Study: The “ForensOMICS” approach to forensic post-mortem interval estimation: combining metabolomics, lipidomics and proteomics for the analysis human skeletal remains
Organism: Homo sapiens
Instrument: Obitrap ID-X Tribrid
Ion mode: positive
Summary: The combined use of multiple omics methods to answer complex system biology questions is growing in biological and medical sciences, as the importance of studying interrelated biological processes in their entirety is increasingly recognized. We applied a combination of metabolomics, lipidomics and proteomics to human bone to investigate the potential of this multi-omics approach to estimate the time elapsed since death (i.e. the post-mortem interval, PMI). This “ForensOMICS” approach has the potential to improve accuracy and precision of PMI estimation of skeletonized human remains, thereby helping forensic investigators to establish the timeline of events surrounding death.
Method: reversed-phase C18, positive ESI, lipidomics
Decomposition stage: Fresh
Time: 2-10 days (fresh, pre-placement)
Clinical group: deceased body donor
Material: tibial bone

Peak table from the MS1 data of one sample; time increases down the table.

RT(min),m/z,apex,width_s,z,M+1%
7.19,819.5107,9.0e5,6,-,-
7.19,801.5837,8.6e5,7,-,-
7.19,700.5581,8.4e5,14,-,-
7.19,898.6872,7.9e5,6,-,-
7.19,797.4974,7.8e5,10,2,55
7.19,557.4446,7.8e5,7,-,-
7.19,772.5840,7.4e5,5,1,72
7.19,628.4633,7.1e5,15,-,-
7.19,584.4370,7.1e5,7,-,-
7.19,778.6192,6.7e5,15,-,-
7.19,823.6836,6.5e5,16,-,-
7.19,987.7488,6.4e5,5,-,-
7.19,850.7124,6.3e5,11,-,-
7.19,983.7139,5.9e5,14,-,-
7.19,854.7061,5.8e5,9,-,-
7.19,887.6586,5.7e5,7,-,-
7.19,1010.8211,5.6e5,7,-,-
7.20,659.5191,2.3e6,11,1,36
7.20,858.6026,1.6e6,20,-,-
7.20,939.6881,1.5e6,16,-,-
7.20,810.6008,9.6e5,7,1,74
7.20,701.4963,9.6e5,3,1,72
7.20,984.8029,7.3e5,9,-,-
7.20,496.3851,7.0e5,10,-,-
7.20,1040.8296,6.7e5,11,-,-
7.20,957.6993,6.4e5,10,-,-
7.20,866.5990,5.9e5,28,-,-
7.20,859.1029,5.7e5,25,-,-
7.21,696.5412,2.6e6,5,1,34
7.23,740.6046,8.8e5,5,-,-
7.24,861.6688,2.0e6,10,-,-
7.24,992.8098,1.8e6,38,-,-
7.24,876.6599,1.7e6,28,-,-
7.24,852.6538,1.4e6,12,1,73
7.24,546.4859,9.6e5,5,-,-
7.24,814.6364,6.0e5,8,-,-
7.24,800.6230,5.7e5,3,1,70
7.24,627.1016,5.7e5,5,-,-
7.25,924.6408,8.0e5,15,-,-
7.27,563.7374,1.4e6,22,-,-
7.27,897.6779,1.2e6,17,-,-
7.27,598.0854,9.9e5,5,-,-
7.27,767.6218,6.6e5,5,-,-
7.27,641.7774,6.0e5,6,3,114
7.27,946.6535,6.0e5,8,-,-
7.27,673.4956,5.8e5,17,-,-
7.28,524.5039,2.1e6,6,1,36
7.28,506.4934,1.6e6,6,1,40
7.29,553.7249,1.7e6,6,-,-
7.29,534.3874,1.1e6,6,-,-
7.29,594.9466,9.5e5,19,-,-
7.29,621.3931,9.4e5,6,-,-
7.29,612.4268,7.8e5,7,-,-
7.29,632.5244,7.7e5,6,-,-
7.29,724.5271,7.3e5,7,-,-
7.29,967.6634,6.7e5,12,-,-
7.29,665.9209,6.0e5,5,-,-
7.29,583.7447,5.8e5,16,-,-
7.30,744.5876,2.4e6,6,1,44
7.30,719.6059,2.3e6,5,1,42
7.30,491.3744,1.5e6,9,-,-
7.30,798.6810,9.4e5,5,1,55
7.30,408.3690,7.2e5,7,-,-
7.30,439.3828,7.1e5,25,-,-
7.30,651.7900,6.8e5,6,-,-
7.30,711.5961,6.2e5,7,-,-
7.31,770.6499,8.7e5,5,1,63
7.31,536.4033,7.0e5,43,-,-
7.32,578.0784,1.7e6,14,-,-
7.32,607.0949,1.6e6,11,-,-
7.32,731.4583,1.2e6,5,-,-
7.32,735.0224,1.0e6,7,-,-
7.32,469.3613,9.6e5,20,-,-
7.32,841.5238,6.5e5,8,-,-
7.32,554.3931,6.3e5,9,-,-
7.32,598.4196,6.3e5,19,-,-
7.32,909.6217,6.2e5,5,-,-
7.33,665.7966,8.0e5,11,-,-
7.33,506.3929,6.3e5,46,-,-
7.33,814.6744,6.2e5,6,-,-
7.33,801.0616,6.1e5,26,-,-
7.34,923.6929,2.0e6,28,1,70
7.34,622.1046,1.3e6,25,-,-
7.34,682.5617,7.9e5,19,1,69
7.34,510.0335,6.2e5,32,-,-
7.34,581.7028,6.1e5,11,-,-
7.34,803.5991,6.0e5,15,1,82
7.35,710.5924,1.1e6,11,-,-
7.35,878.6690,8.2e5,5,-,-
7.35,656.5309,6.4e5,24,-,-
7.36,824.5387,7.0e5,5,-,-
7.37,734.4907,5.8e5,6,1,56
7.38,790.5577,2.0e6,5,-,-
7.38,519.7116,5.9e5,20,-,-
7.39,523.6007,1.3e6,6,-,-
7.39,722.5565,7.1e5,5,1,51
7.40,825.6633,2.1e6,17,-,-
7.40,796.6656,1.2e6,16,-,-
7.40,1185.8471,9.8e5,13,-,-
7.40,698.5561,7.4e5,4,-,-
7.40,651.7896,7.4e5,12,-,-
7.40,1038.7759,6.5e5,3,-,-
7.40,538.0110,6.2e5,5,-,-
7.40,826.6372,5.8e5,3,-,-
7.40,797.9989,5.6e5,16,-,-
7.41,519.3770,1.2e6,11,-,-
7.41,504.3675,6.0e5,5,-,-
7.42,853.6945,1.0e6,16,1,62
7.43,770.6486,5.8e5,4,-,-
7.46,850.5531,7.6e5,5,-,-
7.46,724.5716,6.4e5,6,-,-
7.46,801.5836,6.0e5,13,-,-
7.46,829.6150,5.7e5,11,-,-
7.47,509.6989,9.0e5,2,-,-
7.49,840.6530,6.9e5,44,-,-
7.49,895.6623,6.9e5,21,-,-
7.49,767.6211,6.4e5,18,-,-
7.49,852.6527,6.4e5,7,-,-
7.50,554.0590,1.4e6,6,-,-
7.50,808.5819,7.9e5,5,1,47
7.50,826.6369,6.0e5,7,-,-
7.52,821.5701,2.9e6,12,1,41
7.52,920.6865,2.1e6,4,1,71
7.52,792.6338,1.4e6,6,1,52
7.52,989.7828,1.3e6,34,-,-
7.52,794.6487,1.2e6,7,-,-
7.52,941.7824,1.1e6,8,1,44
7.52,700.6084,1.0e6,3,-,-
7.52,968.1656,1.0e6,5,-,-
7.52,1022.8212,9.1e5,7,1,60
7.52,757.0350,9.0e5,7,-,-
7.52,690.9960,8.8e5,7,-,-
7.52,736.6083,8.7e5,9,-,-
7.52,1008.8398,8.4e5,7,-,-
7.52,584.4729,8.3e5,6,-,-
7.52,731.9603,7.7e5,9,-,-
7.52,1082.8029,7.5e5,13,-,-
7.52,709.5146,6.9e5,8,-,-
7.52,645.4969,6.1e5,7,-,-
7.53,758.6246,2.5e6,5,1,28
7.53,550.4190,1.4e6,15,-,-
7.53,764.6003,1.0e6,11,-,-
7.53,708.5769,9.5e5,11,1,63
7.53,878.6684,9.4e5,4,-,-
7.53,612.7608,8.6e5,13,-,-
7.53,834.6128,8.2e5,7,-,-
7.53,753.9728,6.7e5,50,-,-
7.53,672.5771,6.6e5,3,-,-
7.53,946.6537,6.6e5,12,-,-
7.53,567.0270,6.5e5,32,-,-
7.53,646.9704,6.0e5,49,-,-
7.53,969.8126,5.9e5,15,-,-
7.53,624.9567,5.7e5,5,-,-
7.55,597.7512,8.4e5,10,-,-
7.55,643.9076,7.7e5,22,-,-
7.55,422.3845,7.4e5,6,-,-
7.55,668.9834,7.0e5,6,-,-
7.55,775.9854,7.0e5,14,-,-
7.55,466.4104,6.6e5,7,-,-
7.55,538.0108,6.3e5,3,-,-
7.56,974.7983,2.8e6,7,-,-
7.56,563.4666,2.4e6,3,1,31
7.56,668.4821,2.2e6,24,-,-
7.56,548.7278,2.2e6,29,3,60
7.56,880.1127,2.2e6,13,1,22
7.56,468.3897,2.1e6,13,1,27
7.56,940.7764,2.1e6,25,-,-
7.56,967.7981,2.0e6,22,1,64
7.56,592.4191,2.0e6,4,-,-
7.56,533.7181,2.0e6,30,3,113
7.56,988.7795,1.7e6,29,-,-
7.56,519.0424,1.6e6,12,-,-
7.56,784.6385,1.6e6,6,-,-
7.56,712.5718,1.5e6,6,1,49
7.56,424.3638,1.5e6,5,-,-
7.56,638.9725,1.5e6,6,-,-
7.56,688.5201,1.4e6,10,-,-
7.56,818.6483,1.3e6,5,1,51
7.56,528.4061,1.2e6,23,-,-
7.56,945.6504,9.5e5,7,-,-
7.56,612.5042,8.5e5,10,-,-
7.56,713.0093,8.4e5,5,-,-
7.56,768.6333,8.3e5,32,-,-
7.56,983.7947,8.2e5,9,1,63
7.56,596.5095,8.2e5,12,-,-
7.56,621.3930,8.1e5,5,-,-
7.56,780.5981,8.1e5,11,-,-
7.56,851.6778,7.9e5,21,-,-
7.56,572.9335,7.8e5,22,-,-
7.56,556.4930,7.6e5,4,-,-
7.56,602.9442,7.6e5,11,-,-
7.56,849.6983,7.5e5,7,-,-
7.56,714.5859,7.2e5,6,-,-
7.56,909.6217,7.1e5,14,-,-
7.56,601.4700,7.1e5,5,-,-
7.56,539.7185,7.1e5,4,-,-
7.56,875.7149,7.0e5,23,-,-
7.56,779.0485,6.9e5,27,-,-
7.56,378.3586,6.9e5,17,-,-
7.56,967.6627,6.1e5,7,-,-
7.56,526.3950,6.1e5,27,-,-
7.56,672.4896,6.0e5,34,-,-
7.56,567.3616,6.0e5,13,-,-
7.56,903.7442,5.9e5,17,-,-
7.56,768.5966,5.8e5,5,-,-
7.56,795.6529,5.8e5,17,-,-
7.57,972.7831,2.9e6,7,1,69
7.57,916.7224,2.6e6,25,1,64
7.57,924.1389,1.5e6,3,-,-
7.57,994.8235,9.4e5,20,-,-
7.57,790.6194,8.1e5,11,-,-
7.57,922.6835,7.9e5,40,-,-
7.57,820.6653,6.8e5,20,-,-
7.57,717.5233,6.5e5,11,-,-
7.57,907.7006,6.4e5,21,-,-
7.58,561.4489,8.9e5,8,-,-
7.58,705.5236,5.9e5,4,-,-
7.62,809.6524,2.3e6,6,-,-
7.62,808.5820,9.2e5,6,1,48
7.63,588.4680,6.0e5,7,-,-
7.64,782.6127,1.4e6,6,-,-
7.64,822.6817,7.9e5,7,-,-
7.64,924.6406,7.0e5,3,-,-
7.64,710.5923,6.8e5,12,-,-
7.64,552.3519,6.6e5,31,-,-
7.64,794.6118,5.8e5,20,1,54
7.65,582.5090,2.5e6,8,1,43
7.65,738.5876,1.4e6,9,1,53
7.65,748.5823,1.0e6,5,1,46
7.65,547.4720,8.8e5,6,-,-
7.66,801.5839,7.7e5,5,-,-
7.67,527.9046,3.0e6,79,-,-
7.67,587.4643,1.6e6,7,-,-
7.67,766.6186,1.1e6,9,-,-
7.67,940.7058,1.1e6,7,-,-
7.67,673.4953,6.8e5,7,-,-
7.71,638.6083,9.8e5,6,-,-
7.72,816.6399,2.9e6,11,-,-
7.72,990.7955,2.8e6,16,-,-
7.72,941.7048,2.5e6,18,-,-
7.72,992.8098,2.4e6,14,-,-
7.72,1169.8528,2.2e6,6,-,-
7.72,943.7214,2.2e6,6,-,-
7.72,1125.8266,2.2e6,6,-,-
7.72,700.5705,2.1e6,3,1,32
7.72,728.5923,2.1e6,12,-,-
7.72,967.7214,2.0e6,17,-,-
7.72,975.8037,1.9e6,18,-,-
7.72,660.9860,1.9e6,7,-,-
7.72,951.8030,1.7e6,15,1,37
7.72,966.7215,1.7e6,8,-,-
7.72,826.6750,1.5e6,6,-,-
7.72,970.7684,1.5e6,6,-,-
7.72,855.6722,1.4e6,11,-,-
7.72,1185.8481,1.4e6,3,-,-
7.72,850.6748,1.3e6,15,-,-
7.72,870.7330,1.3e6,10,-,-
7.72,703.5415,1.1e6,6,-,-
7.72,828.6541,1.1e6,5,1,65
7.72,718.5369,1.1e6,3,-,-
7.72,1014.8128,1.0e6,6,-,-
7.72,745.6224,9.7e5,4,-,-
7.72,847.6622,9.1e5,6,-,-
7.72,1038.7766,8.9e5,5,-,-
7.72,1006.8269,8.6e5,5,1,66
7.72,665.9211,8.5e5,5,-,-
7.72,833.6387,8.4e5,5,-,-
7.72,687.9338,8.1e5,20,-,-
7.72,900.7309,7.8e5,8,-,-
7.72,925.7867,7.5e5,2,-,-
7.72,928.7631,6.7e5,4,-,-
7.72,709.9469,6.6e5,41,-,-
7.72,827.5981,6.4e5,6,-,-
7.72,1042.8460,6.3e5,5,-,-
7.72,823.6843,5.9e5,11,-,-
7.73,976.8151,2.5e6,12,-,-
7.73,842.7063,1.6e6,7,-,-
7.73,768.5529,9.0e5,3,-,-
7.73,714.5875,8.6e5,3,-,-
7.73,910.1237,7.6e5,14,-,-
7.73,871.6638,7.0e5,12,-,-
7.73,771.6161,6.9e5,7,-,-
7.73,866.5990,6.5e5,9,-,-
7.73,947.6939,5.7e5,19,-,-
7.74,698.5926,1.4e6,6,-,-
7.74,642.1122,7.9e5,7,-,-
7.74,672.5256,6.5e5,16,-,-
7.74,646.9704,6.4e5,20,-,-
7.74,668.6189,1.6e6,6,1,45
7.74,726.6236,1.3e6,6,1,56
7.74,583.5770,7.3e5,6,-,-
7.74,508.3260,6.6e5,11,-,-
7.74,856.6787,6.5e5,8,-,-
7.75,854.6698,2.3e6,6,-,-
7.75,610.1839,1.2e6,4,1,62
7.75,1098.0122,9.6e5,4,-,-
7.75,843.7101,9.1e5,7,-,-
7.75,731.5428,8.2e5,8,-,-
7.75,1076.0311,6.2e5,3,-,-
7.75,1025.8406,6.1e5,15,-,-
7.75,1040.8332,5.7e5,6,-,-
7.76,915.6889,1.3e6,16,-,-
7.76,942.7388,1.2e6,11,-,-
7.76,699.5963,7.3e5,8,-,-
7.77,770.6130,1.2e6,7,-,-
7.77,740.6038,7.6e5,11,-,-
7.77,871.7386,6.4e5,10,-,-
7.78,594.5091,2.9e6,5,1,42
7.78,566.4777,2.3e6,5,1,32
7.78,873.6785,1.4e6,9,1,43
7.78,897.7562,1.4e6,10,-,-
7.78,573.4877,1.3e6,6,-,-
7.78,549.4520,8.2e5,4,-,-
7.78,775.9855,7.3e5,5,-,-
7.78,753.6424,7.0e5,6,-,-
7.78,636.5559,6.7e5,6,-,-
7.78,665.7969,6.4e5,8,-,-
7.79,782.6488,1.8e6,11,-,-
7.79,613.4799,9.5e5,7,-,-
7.79,880.7572,6.9e5,14,-,-
7.81,748.5832,1.1e6,6,-,-
7.81,764.6029,8.6e5,9,-,-
7.81,736.6082,6.6e5,14,-,-
7.82,808.6288,2.8e6,6,1,44
7.82,896.7507,2.6e6,14,-,-
7.82,724.6087,1.8e6,7,1,50
7.82,906.7731,1.6e6,8,1,46
7.82,904.7581,1.6e6,13,-,-
7.82,977.8196,1.4e6,12,1,40
7.82,757.5587,1.3e6,6,-,-
7.82,812.6574,1.3e6,34,-,-
7.82,810.6814,1.2e6,8,1,61
7.82,825.6976,1.1e6,24,-,-
7.82,942.7062,1.1e6,11,-,-
7.82,1024.8371,9.0e5,15,-,-
7.82,829.6793,8.2e5,3,-,-
7.82,837.7009,6.7e5,7,-,-
7.83,718.5744,2.9e6,4,1,35
7.83,991.7992,1.8e6,12,-,-
7.83,812.6160,1.6e6,5,1,68
7.83,998.8218,8.0e5,10,1,65
7.83,666.1313,7.9e5,53,-,-
7.83,1082.8032,7.5e5,11,-,-
7.83,930.7743,6.9e5,7,-,-
7.83,1029.7925,6.4e5,9,1,64
7.83,827.5981,6.2e5,7,-,-
7.83,1038.7764,6.0e5,4,-,-
7.85,564.5349,1.3e6,5,1,49
7.85,970.7379,8.7e5,6,-,-
7.85,546.5246,6.8e5,4,-,-
7.86,834.6448,2.3e6,7,1,48
7.86,808.6663,1.5e6,10,1,50
7.86,1026.8507,6.9e5,12,-,-
7.86,569.0694,5.7e5,6,-,-
7.87,836.6975,9.9e5,6,-,-
7.87,840.6901,6.8e5,30,-,-
7.87,744.5867,1.5e6,11,1,52
7.88,774.6009,1.7e6,6,1,43
7.88,665.7968,9.5e5,10,-,-
7.88,537.6765,7.3e5,42,-,-
7.88,903.7452,7.0e5,7,-,-
7.88,509.6990,7.0e5,6,-,-
7.88,680.8062,6.7e5,5,-,-
7.88,932.7891,6.3e5,8,-,-
7.88,554.3926,6.3e5,5,-,-
7.88,582.0371,6.0e5,9,3,55
7.89,745.6223,1.8e6,6,1,59
7.89,598.4201,6.1e5,7,-,-
7.89,506.3929,5.8e5,7,-,-
7.90,624.9572,5.8e5,8,-,-
7.92,784.6293,2.3e6,10,1,51
7.92,513.4194,6.7e5,44,-,-
7.93,706.4954,1.9e6,5,-,-
7.93,731.4917,1.0e6,10,-,-
7.93,866.5994,6.1e5,3,-,-
7.94,722.5265,2.6e6,8,1,49
7.94,707.4942,1.8e6,7,-,-
7.94,751.5539,1.2e6,8,1,73
7.94,750.5204,9.9e5,7,1,45
7.94,612.5044,6.7e5,7,-,-
7.94,800.6221,5.8e5,4,-,-
7.95,773.5377,2.3e6,8,1,62
7.95,672.5400,1.1e6,5,-,-
7.96,537.3950,1.6e6,7,1,41
7.96,1199.8397,1.4e6,5,-,-
7.96,708.4377,1.1e6,4,-,-
7.96,721.5065,8.7e5,7,-,-
7.97,607.3902,1.4e6,7,-,-
7.97,753.4233,7.2e5,4,-,-
7.98,583.0755,1.0e6,16,3,114
7.98,848.6598,9.5e5,7,1,85
7.98,523.0016,9.0e5,12,-,-
7.98,1197.8909,7.7e5,4,-,-
7.99,880.6850,1.2e6,20,-,-
7.99,684.5396,1.0e6,5,1,56
8.00,841.6162,7.2e5,13,-,-
8.01,731.9600,6.4e5,10,-,-
8.01,1082.8037,6.0e5,4,-,-
8.01,779.0490,5.8e5,8,-,-
8.02,861.6684,1.5e6,22,-,-
